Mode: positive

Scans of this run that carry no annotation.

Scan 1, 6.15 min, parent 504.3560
77.045 3
105.036 4
105.077 5
109.109 3
137.075 100
146.103 3
147.059 2
153.023 3
158.092 2
168.089 4
188.112 6
213.123 3
217.065 3
221.140 6
221.170 3
249.102 2
249.932 5
250.170 4
255.161 3
262.151 2
285.684 5
300.812 3
324.937 2
358.058 5
364.984 3
366.249 4
390.264 2
407.807 3
428.843 3
460.033 5
476.286 2
486.372 2
487.501 3
488.355 2
497.145 4
504.354 80

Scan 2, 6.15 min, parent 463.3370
79.058 22
81.074 17
91.059 49
93.076 37
95.090 59
105.074 100
107.091 34
109.109 20
113.063 30
119.090 51
121.107 22
123.122 16
129.076 32
131.092 41
133.107 55
143.090 51
145.108 66
146.113 16
147.124 45
155.086 24
157.109 41
158.113 17
159.121 62
169.108 43
171.123 43
181.109 32
183.124 51
185.140 49
195.124 32
197.140 44
199.156 30
209.142 25
211.158 24
213.169 21
237.173 17
307.255 16

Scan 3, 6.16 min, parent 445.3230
81.074 35
91.058 39
93.076 52
95.090 20
105.074 100
107.091 19
117.074 59
119.091 40
121.107 21
131.089 50
133.107 67
141.074 23
143.092 52
145.106 58
147.123 35
155.089 18
157.108 41
159.123 49
167.089 16
169.106 54
171.120 36
183.121 58
185.139 24
193.105 16
195.124 55
197.138 30
207.127 29
209.141 21
211.158 17
220.127 16
221.138 28
223.157 17
235.155 28
249.176 18
263.185 17
265.125 18

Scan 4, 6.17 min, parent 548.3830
84.092 1
109.107 1
114.099 1
118.089 1
125.024 1
137.074 34
138.077 2
147.061 1
234.148 1
248.107 2
249.114 1
266.111 1
275.160 1
290.127 3
291.121 1
308.133 8
309.138 1
322.051 1
322.144 1
322.232 1
336.165 1
390.091 1
406.124 1
406.299 4
407.319 1
416.297 1
433.227 1
434.300 7
435.310 2
451.328 1
465.196 1
505.264 1
514.376 1
530.376 2
548.384 100

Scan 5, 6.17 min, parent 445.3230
91.058 86
93.073 49
95.090 24
105.074 78
107.090 36
109.068 16
109.101 17
117.073 17
119.091 37
121.107 25
129.070 21
131.092 57
133.106 53
143.090 73
145.106 100
146.109 17
147.125 29
155.091 40
157.105 34
159.124 21
169.107 39
171.118 87
181.106 35
183.123 52
185.138 29
187.160 16
195.123 33
196.127 24
197.142 25
207.124 17
208.132 26
209.140 19
211.154 19
219.120 19
221.140 17
265.204 27

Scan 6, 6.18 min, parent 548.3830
116.069 1
137.073 14
138.075 3
147.059 1
154.122 1
161.090 1
166.054 1
173.066 1
185.170 1
194.049 1
197.136 1
225.943 1
248.108 1
249.088 1
266.128 1
290.117 5
299.283 1
308.131 12
309.108 1
309.139 1
372.740 1
373.283 1
390.092 1
406.303 3
407.312 1
407.993 1
418.904 1
430.117 1
434.296 2
435.299 1
447.329 1
461.532 1
469.111 1
475.326 1
512.349 1
548.382 100

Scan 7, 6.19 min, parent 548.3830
83.086 1
95.092 1
110.062 1
110.105 1
135.091 1
137.073 19
138.076 1
147.061 2
154.131 2
174.056 1
194.042 2
194.053 1
248.107 1
249.091 4
266.121 2
279.968 1
290.121 4
299.262 2
308.129 6
320.237 1
349.870 1
350.017 1
371.201 1
376.078 1
390.095 1
391.316 1
401.425 1
406.298 5
430.131 1
434.296 4
440.322 2
448.140 1
451.320 1
481.161 1
530.364 2
548.383 100

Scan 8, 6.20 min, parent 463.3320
79.057 26
91.060 68
93.076 38
95.090 55
105.075 67
107.091 50
117.075 34
119.091 64
120.091 22
121.106 22
128.067 23
129.074 31
131.092 79
133.103 44
135.123 29
143.085 36
145.107 93
147.123 44
155.091 44
157.109 78
159.120 56
161.136 33
169.108 31
171.123 27
173.138 24
181.105 51
183.123 100
185.138 53
193.112 28
195.123 45
196.130 25
197.137 50
199.153 22
209.140 24
211.158 39
307.250 27

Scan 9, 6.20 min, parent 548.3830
91.062 1
97.104 1
114.096 5
121.094 3
137.072 25
152.044 3
154.135 2
157.065 3
170.120 1
200.137 1
204.127 1
249.092 2
290.111 3
290.135 1
308.132 22
308.306 1
309.135 5
319.139 1
321.115 2
362.269 1
386.051 2
388.176 1
390.095 2
391.080 3
391.266 2
406.301 6
407.316 3
414.719 2
430.141 2
432.161 1
434.301 3
435.293 1
445.287 1
523.166 6
530.368 2
548.385 100

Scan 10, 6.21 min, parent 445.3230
91.060 66
93.075 51
94.077 19
95.091 25
105.075 100
107.089 40
117.074 22
119.088 58
121.106 42
129.075 36
131.090 55
133.105 47
143.090 62
145.107 55
147.122 20
155.091 38
157.105 39
159.125 28
167.091 17
171.124 37
173.140 21
181.103 38
183.121 48
184.122 21
195.124 54
197.139 26
207.123 24
209.140 26
211.156 30
223.153 17
225.163 34
237.167 28
247.143 20
248.164 16
261.169 18
263.177 16

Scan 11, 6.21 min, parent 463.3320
91.056 44
93.073 57
95.088 34
105.073 47
107.091 40
117.075 32
119.091 71
121.067 22
128.068 20
129.074 25
130.084 17
131.089 67
133.107 43
141.071 22
143.091 64
145.106 100
146.112 17
147.123 35
155.091 41
156.095 22
157.105 54
159.122 52
169.107 49
170.111 18
171.122 73
181.107 28
183.124 60
185.142 22
186.141 22
193.111 21
195.123 48
197.136 50
199.159 17
209.138 26
225.170 22
265.207 18

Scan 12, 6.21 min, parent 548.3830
89.040 2
95.091 2
107.054 2
116.014 1
136.930 2
137.073 41
138.080 2
144.017 1
148.011 2
157.064 6
157.118 2
158.048 1
164.107 1
167.090 1
175.083 1
187.090 2
189.040 5
194.050 5
198.119 2
231.054 4
237.094 2
266.118 3
278.970 2
280.875 1
290.121 5
308.134 8
322.148 4
356.209 1
390.091 6
406.309 4
434.288 3
451.333 3
498.218 1
530.380 2
531.351 3
548.383 100

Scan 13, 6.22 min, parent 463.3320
79.060 22
91.060 51
93.074 68
95.089 33
105.074 81
107.091 58
109.107 26
117.077 29
119.090 44
129.075 30
131.090 67
133.106 51
143.093 56
144.097 21
145.107 100
147.080 18
154.078 29
155.092 34
156.097 28
157.106 26
159.121 49
169.106 50
171.125 45
181.117 36
183.122 73
185.140 31
193.107 25
195.124 35
197.139 29
207.132 31
211.155 45
221.139 22
223.151 21
225.174 42
237.175 32
253.202 20

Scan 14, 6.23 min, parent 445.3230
79.058 23
81.074 16
91.060 57
93.074 61
95.091 39
105.074 100
107.089 43
117.075 21
119.089 37
121.107 21
129.073 17
131.092 49
133.106 32
141.073 19
143.092 67
144.100 18
145.105 70
147.125 24
155.092 28
157.103 38
159.124 34
169.105 35
171.124 26
183.125 66
185.137 40
193.108 17
194.112 15
195.126 26
197.142 42
209.140 44
221.143 26
223.154 20
235.158 33
247.159 16
249.169 16
263.183 29

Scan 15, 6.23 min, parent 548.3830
95.093 2
114.043 6
126.100 2
130.051 6
132.053 4
136.085 2
137.075 52
138.077 2
140.110 2
148.009 3
154.134 2
157.066 6
169.062 2
189.037 8
191.036 2
209.945 3
211.010 2
231.053 15
232.059 4
248.108 2
264.144 2
266.133 2
276.152 2
290.117 3
299.264 4
308.131 12
320.003 2
347.188 2
391.090 2
406.282 3
406.307 6
426.806 3
434.300 7
504.839 2
530.375 4
548.383 100

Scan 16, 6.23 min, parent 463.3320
81.075 21
91.058 74
93.074 70
95.090 52
105.074 100
107.090 60
117.074 20
119.090 48
128.068 17
129.075 23
131.091 61
132.097 16
133.109 30
143.092 58
144.096 17
145.108 98
149.126 18
155.092 26
157.107 46
159.123 40
169.108 36
171.125 22
181.108 34
183.123 60
185.144 39
193.104 32
195.123 38
197.140 27
198.143 17
211.156 22
221.140 20
223.157 24
225.177 18
237.169 23
253.205 16
405.790 20

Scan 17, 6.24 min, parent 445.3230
77.043 21
79.058 21
81.074 30
91.059 58
93.075 68
95.090 50
105.075 79
107.092 31
109.104 28
117.079 34
119.090 44
129.075 31
131.091 74
133.106 29
141.072 22
143.090 69
145.107 100
146.113 29
147.125 39
155.089 24
157.107 51
159.120 49
167.094 21
169.107 33
170.113 20
171.124 31
181.108 45
183.123 39
185.140 19
195.125 44
197.140 43
199.159 19
207.125 27
209.138 44
223.155 19
247.156 26

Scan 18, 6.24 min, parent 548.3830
68.053 2
81.077 2
106.054 6
109.016 2
114.043 4
114.091 2
115.027 1
125.022 3
132.053 4
137.074 37
138.078 2
148.012 3
152.105 2
157.067 8
163.084 1
170.042 2
171.084 2
183.080 2
189.040 4
190.040 3
194.047 1
197.052 2
199.071 2
231.054 15
249.056 2
290.117 8
299.266 3
308.128 13
309.978 2
372.743 2
390.090 3
406.310 3
407.300 2
408.309 2
434.309 5
548.384 100

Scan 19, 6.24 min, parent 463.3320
79.058 18
81.074 38
91.059 70
93.074 48
95.091 39
105.074 100
107.092 42
117.073 29
119.091 56
121.107 41
129.074 25
131.091 43
133.107 38
142.081 25
143.091 79
145.107 61
147.123 31
149.135 22
155.087 38
157.105 60
159.124 37
169.106 39
171.124 55
181.109 24
182.113 18
183.123 70
185.138 59
195.126 41
197.138 55
207.124 28
209.138 40
211.154 44
213.134 24
223.157 25
258.140 33
347.834 20

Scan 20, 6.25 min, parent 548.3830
114.058 1
130.049 2
137.075 24
138.074 2
143.045 1
144.997 1
148.010 1
152.037 1
154.128 2
157.070 4
164.107 1
189.038 4
212.231 2
214.072 1
231.049 17
232.054 1
237.131 1
260.131 2
266.125 1
290.121 3
308.128 8
309.133 2
322.148 2
390.088 2
392.092 1
406.299 7
407.299 2
431.118 2
434.288 1
434.307 1
435.293 2
451.316 1
512.358 1
513.358 1
523.183 2
548.380 100

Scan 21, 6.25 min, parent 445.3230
77.043 16
79.059 17
81.075 20
91.058 38
93.072 22
95.090 36
105.075 85
107.088 28
109.068 17
109.103 15
117.074 33
119.092 22
129.075 16
130.080 19
131.091 48
133.107 44
141.076 15
142.085 20
143.092 49
145.106 100
147.125 37
155.091 21
157.107 57
159.121 25
169.105 56
171.125 20
181.109 41
183.121 58
185.136 34
195.121 47
197.144 38
199.154 17
207.124 17
209.137 47
223.154 19
249.168 18

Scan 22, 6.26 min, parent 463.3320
81.073 27
91.059 72
93.074 54
95.091 28
105.075 98
107.089 41
117.072 21
119.091 78
128.063 23
129.073 30
131.089 42
133.106 24
135.123 29
141.076 18
143.091 51
145.108 100
146.111 21
153.077 18
155.089 31
157.106 44
159.123 39
169.106 23
171.122 55
181.105 46
182.112 20
183.123 56
185.138 37
187.154 19
195.125 44
197.140 32
207.128 29
209.139 40
211.151 24
221.141 19
235.153 30
237.174 22

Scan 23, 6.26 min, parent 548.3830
89.008 3
114.043 1
115.023 2
121.046 2
129.996 2
132.053 3
137.075 47
138.079 3
148.012 2
152.039 2
153.067 2
156.052 2
157.067 7
160.065 1
176.976 1
183.086 1
189.042 2
194.053 2
199.072 4
217.089 1
231.053 13
232.054 1
233.060 1
290.118 9
291.119 3
299.264 1
308.132 5
309.134 2
392.078 1
406.305 10
407.299 2
434.301 7
435.303 4
451.312 1
530.375 1
548.383 100

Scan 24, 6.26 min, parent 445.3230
79.057 27
91.060 85
93.074 48
95.089 48
105.073 100
107.089 40
109.106 20
119.090 55
129.075 34
130.080 21
131.091 71
133.104 35
141.075 28
142.082 28
143.091 65
145.106 67
155.089 47
157.108 41
161.143 22
169.107 20
171.121 33
172.131 20
183.124 50
185.138 29
195.122 65
196.130 24
197.136 31
199.151 33
207.122 39
208.130 18
221.140 28
223.158 25
235.158 20
237.168 34
249.165 20
265.201 20

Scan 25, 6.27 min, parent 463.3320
77.043 40
79.057 33
81.072 40
91.059 100
93.076 89
95.090 67
105.074 96
107.089 47
117.075 31
119.091 87
121.069 36
121.105 26
128.065 36
129.076 40
131.092 70
133.105 97
135.124 26
143.090 81
145.106 78
147.124 77
155.088 66
157.107 82
159.125 42
169.107 84
171.121 63
173.138 30
182.115 27
183.124 64
184.134 26
187.157 27
197.141 63
211.156 30
213.172 28
221.135 26
225.170 30
237.172 29

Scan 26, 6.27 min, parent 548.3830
96.045 2
103.078 3
114.042 5
115.026 2
130.053 1
133.035 1
135.086 2
137.074 52
138.076 2
144.013 2
145.073 2
148.016 3
156.050 2
157.069 7
184.075 3
189.038 5
189.088 1
194.050 2
199.082 5
205.098 1
230.142 1
231.052 11
248.114 4
278.062 2
290.122 6
308.129 9
309.136 1
390.093 1
406.307 3
406.349 2
410.155 1
420.061 1
434.300 10
435.302 6
504.997 1
548.382 100

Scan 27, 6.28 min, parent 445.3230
79.059 23
81.074 22
91.057 48
93.073 54
95.090 77
105.073 100
107.089 31
115.059 20
117.074 40
119.090 43
129.078 22
131.092 68
133.105 33
143.091 40
145.107 63
147.123 46
157.107 46
159.125 20
165.073 29
169.110 47
171.122 74
173.140 18
183.122 41
185.139 29
193.112 21
195.125 38
197.138 39
199.152 28
209.141 30
210.139 21
211.160 23
221.139 34
223.157 25
235.154 26
249.169 23
263.188 20

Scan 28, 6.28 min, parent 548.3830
88.024 2
107.054 2
114.042 2
123.089 2
128.063 2
135.085 3
137.073 40
138.082 3
144.021 3
145.110 2
147.088 3
154.129 3
157.067 8
189.041 8
202.209 2
231.053 17
235.012 2
246.128 3
249.085 1
290.104 2
293.991 2
299.263 2
304.278 1
306.211 3
308.131 9
320.014 2
358.335 1
364.103 2
390.101 2
406.297 11
407.327 1
409.305 4
434.303 6
435.306 2
512.333 3
548.383 100

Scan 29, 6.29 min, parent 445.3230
91.060 60
93.075 58
95.091 49
105.075 97
107.090 37
117.075 54
119.090 50
121.105 20
129.074 71
131.092 78
133.107 33
143.090 44
145.107 100
147.121 26
155.091 60
157.105 43
159.122 28
167.091 18
169.109 55
171.123 32
181.108 40
183.125 20
185.139 36
193.104 21
195.125 47
197.141 32
199.153 27
207.124 22
209.140 25
221.139 35
223.154 31
224.161 20
235.159 19
249.170 20
263.187 18
445.317 20

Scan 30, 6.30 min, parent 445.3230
81.073 26
91.059 79
93.075 70
95.090 34
105.074 80
107.089 46
117.074 29
119.091 51
121.105 32
129.074 37
130.079 24
131.091 60
133.107 54
135.124 21
141.076 32
143.090 64
145.108 100
147.122 29
155.091 31
157.106 28
159.119 36
167.094 28
169.106 61
171.122 39
181.109 35
182.114 24
183.123 44
185.140 39
191.107 21
195.123 38
197.137 32
209.140 31
211.154 27
235.154 33
276.191 27
445.326 24

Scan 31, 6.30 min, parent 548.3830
84.089 2
106.055 3
110.065 4
114.044 3
116.021 4
130.053 4
137.073 39
141.989 3
145.100 4
147.062 3
148.012 4
154.128 4
157.069 12
169.109 2
173.100 10
189.040 5
196.004 5
199.084 3
202.046 2
231.051 23
232.054 2
249.087 6
250.151 2
287.193 3
290.122 3
299.281 6
308.131 4
309.141 3
309.676 2
390.097 3
406.309 8
434.292 7
457.128 3
485.168 3
519.182 4
548.384 100

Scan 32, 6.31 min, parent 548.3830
81.072 11
95.090 15
107.050 15
109.106 7
118.077 5
131.081 15
133.090 6
135.084 7
136.085 11
137.072 84
139.074 6
144.020 6
152.034 9
153.120 7
157.067 21
172.106 5
183.083 24
190.044 6
211.071 10
231.052 27
236.076 15
284.021 8
290.098 8
290.126 7
292.098 10
305.991 11
308.148 8
337.198 6
373.084 6
406.241 6
407.324 11
432.137 11
434.301 14
448.286 14
541.178 13
548.379 100

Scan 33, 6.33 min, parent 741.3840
95.056 2
105.077 2
107.052 19
117.059 27
118.066 2
121.067 2
128.067 2
131.053 3
131.074 24
133.069 4
135.086 100
136.089 4
143.092 2
144.058 3
145.070 7
145.106 4
147.085 6
157.078 2
161.103 3
173.102 48
174.110 5
191.115 8
206.100 2
209.125 2
219.122 2
224.127 2
247.133 8
251.123 6
262.110 2
267.249 3
279.141 5
292.095 3
305.158 4
325.185 5
457.252 12
458.252 2

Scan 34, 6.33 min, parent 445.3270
81.074 28
91.058 91
93.075 75
95.090 43
105.075 66
107.090 37
117.074 58
119.089 53
128.067 25
129.079 40
131.091 100
133.105 63
141.074 31
143.089 85
144.093 24
145.106 69
147.122 28
155.092 52
157.105 61
159.125 50
167.092 26
169.108 58
171.125 24
181.108 43
183.131 31
185.138 32
187.153 27
195.123 35
197.141 28
209.137 30
211.156 37
219.126 28
221.142 30
223.158 38
235.157 42
237.171 25

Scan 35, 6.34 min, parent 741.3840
105.078 3
107.055 14
107.092 4
115.059 2
117.061 27
118.061 7
131.077 29
132.080 5
133.076 5
135.085 100
136.082 3
136.092 7
144.066 2
145.071 9
145.110 2
147.086 8
166.074 3
171.083 3
172.095 2
173.103 49
174.109 8
175.120 2
191.110 9
209.122 5
210.127 2
247.141 2
293.159 2
299.260 3
325.186 6
333.872 2
373.214 4
384.186 2
398.170 3
457.254 12
458.242 3
501.279 2

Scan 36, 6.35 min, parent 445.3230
77.043 15
91.058 58
93.074 57
95.089 36
105.073 62
107.091 60
117.074 42
119.093 30
129.076 25
131.092 100
133.107 97
142.085 16
143.089 67
145.106 96
155.091 48
156.099 15
157.109 55
159.122 31
167.093 16
169.107 54
171.126 55
173.134 17
181.109 52
183.122 39
184.136 15
187.156 21
193.110 16
195.125 52
197.139 29
207.123 28
209.140 65
211.151 20
215.115 23
221.140 18
237.172 18
249.166 23

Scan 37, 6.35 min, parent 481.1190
84.086 4
139.969 2
158.062 2
168.972 3
169.975 4
207.002 2
220.989 3
223.948 2
232.008 2
250.951 2
251.958 2
252.959 8
263.981 2
265.067 3
267.846 2
279.961 5
291.975 5
292.982 25
293.993 13
305.018 2
305.992 23
306.998 7
307.991 3
309.062 2
320.010 7
321.008 3
322.003 3
334.024 7
336.023 2
376.072 100
377.073 30
378.070 6
389.098 4
394.086 3
417.080 2
436.109 2

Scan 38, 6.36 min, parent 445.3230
79.057 20
81.076 26
91.058 92
93.073 56
95.091 26
105.075 100
107.091 33
117.073 22
119.089 47
121.102 19
129.076 48
131.091 65
133.107 60
143.091 52
145.107 83
147.121 24
155.091 45
157.107 39
159.125 31
169.108 31
171.121 45
173.139 21
183.123 72
185.141 23
195.122 25
196.131 20
197.140 32
209.140 30
211.159 23
221.148 21
223.154 26
235.161 20
237.173 20
247.155 19
249.169 21
385.303 23

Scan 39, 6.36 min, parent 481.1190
84.084 5
111.084 2
168.972 2
169.973 2
195.132 2
220.009 2
221.000 2
223.957 2
225.972 2
250.948 4
251.956 9
252.972 4
254.962 2
277.990 2
279.981 2
291.977 12
292.982 27
293.990 11
294.977 7
295.008 3
305.992 30
306.991 9
307.987 2
320.010 12
333.017 4
334.026 5
335.032 2
342.083 2
348.040 2
348.074 3
350.070 2
376.070 100
377.075 17
378.066 11
389.098 2
417.101 3

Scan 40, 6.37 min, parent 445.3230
79.058 21
91.060 50
93.073 39
95.090 29
105.075 100
107.089 42
117.073 35
119.090 42
128.068 16
129.073 33
131.091 53
133.107 37
141.075 20
142.082 17
143.093 59
145.106 78
147.126 19
157.105 64
159.126 22
167.091 18
169.108 31
170.110 16
171.123 19
181.107 20
182.116 26
183.122 42
185.139 32
195.124 45
197.141 26
199.156 17
221.138 25
223.158 23
235.156 34
237.169 34
249.168 21
251.186 18
